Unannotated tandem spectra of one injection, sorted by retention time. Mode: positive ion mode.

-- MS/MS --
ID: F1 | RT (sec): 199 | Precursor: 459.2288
mass,abundance [%]
110.062,25
120.072,26
129.094,35
136.064,19
169.123,34
181.121,19
183.101,19
187.097,22
200.126,59
201.108,20
201.129,23
263.120,100
360.167,44
361.166,19

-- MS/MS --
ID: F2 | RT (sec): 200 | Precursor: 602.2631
mass,abundance [%]
115.078,49
129.092,51
166.042,84
181.085,57
198.109,31
201.107,37
209.076,100
211.128,32
226.101,91
230.122,37
323.150,33
434.171,37
496.246,31
560.232,34

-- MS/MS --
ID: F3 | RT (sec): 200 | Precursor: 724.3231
mass,abundance [%]
110.063,11
115.077,12
120.072,15
127.078,11
129.094,26
143.073,11
155.070,13
171.065,19
181.085,12
189.074,14
217.118,11
244.111,12
348.147,14
724.325,100

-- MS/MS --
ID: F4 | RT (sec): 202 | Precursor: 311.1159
mass,abundance [%]
107.040,65
114.032,26
119.040,25
120.072,63
130.053,27
131.065,23
133.073,34
136.065,100
137.069,23
144.040,26
147.058,23
164.057,38
192.051,29
309.100,32

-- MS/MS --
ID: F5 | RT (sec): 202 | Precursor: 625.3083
mass,abundance [%]
116.064,6
169.120,7
171.064,6
183.136,11
189.073,6
197.114,15
226.107,6
280.145,7
477.957,7
539.965,15
557.974,6
621.984,100
622.985,43
625.305,5

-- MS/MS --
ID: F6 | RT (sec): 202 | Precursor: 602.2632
mass,abundance [%]
115.078,33
129.094,39
181.084,39
183.135,43
209.078,42
211.128,66
226.101,33
230.123,100
261.139,40
289.135,34
309.159,67
517.263,74
547.272,51
565.283,65

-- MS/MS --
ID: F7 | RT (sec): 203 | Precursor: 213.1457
mass,abundance [%]
84.074,19
86.088,22
100.067,28
113.027,27
114.082,46
140.135,100
141.136,28
167.049,20
168.127,21
194.085,18
195.078,26
196.083,23
211.109,16
213.147,15

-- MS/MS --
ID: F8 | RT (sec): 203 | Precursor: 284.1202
mass,abundance [%]
120.072,6
130.057,100
131.059,15
132.071,9
142.058,5
155.068,4
159.082,8
170.050,10
171.051,6
181.065,8
199.074,5
223.070,4
267.086,5
268.098,4

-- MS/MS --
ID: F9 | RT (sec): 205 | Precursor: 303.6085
mass,abundance [%]
84.039,59
139.993,100
158.003,50
176.014,28
182.070,49
223.026,88
241.034,34
251.020,53
269.030,67
271.079,30
279.012,36
287.037,35
289.092,40
297.021,28

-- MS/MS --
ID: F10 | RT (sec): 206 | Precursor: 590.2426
mass,abundance [%]
129.094,5
169.121,5
235.055,5
237.106,21
263.047,7
350.182,33
351.186,6
378.104,17
431.162,8
459.153,5
477.165,55
478.167,16
479.172,5
590.242,100

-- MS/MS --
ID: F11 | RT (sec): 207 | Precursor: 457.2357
mass,abundance [%]
86.090,23
110.064,6
116.062,28
120.071,14
129.095,8
155.108,13
156.065,7
187.096,6
201.111,100
202.115,12
229.105,31
229.138,18
230.106,7
348.131,7

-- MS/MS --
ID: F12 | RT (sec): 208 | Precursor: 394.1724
mass,abundance [%]
103.049,5
120.073,100
121.075,8
130.056,7
144.071,5
166.074,7
172.067,5
176.062,6
189.091,9
201.110,15
218.067,11
235.093,31
236.098,6
283.041,6

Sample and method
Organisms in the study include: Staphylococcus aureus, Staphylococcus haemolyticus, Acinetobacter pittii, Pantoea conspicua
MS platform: maXis
Material: bacterial isolate extract
Extract: 50% methanol
Method: C18 reversed phase, positive mode, maXis Impact
Title: Metabolome vs Metagenome Project
Keywords: Bacteria, ISS
MassIVE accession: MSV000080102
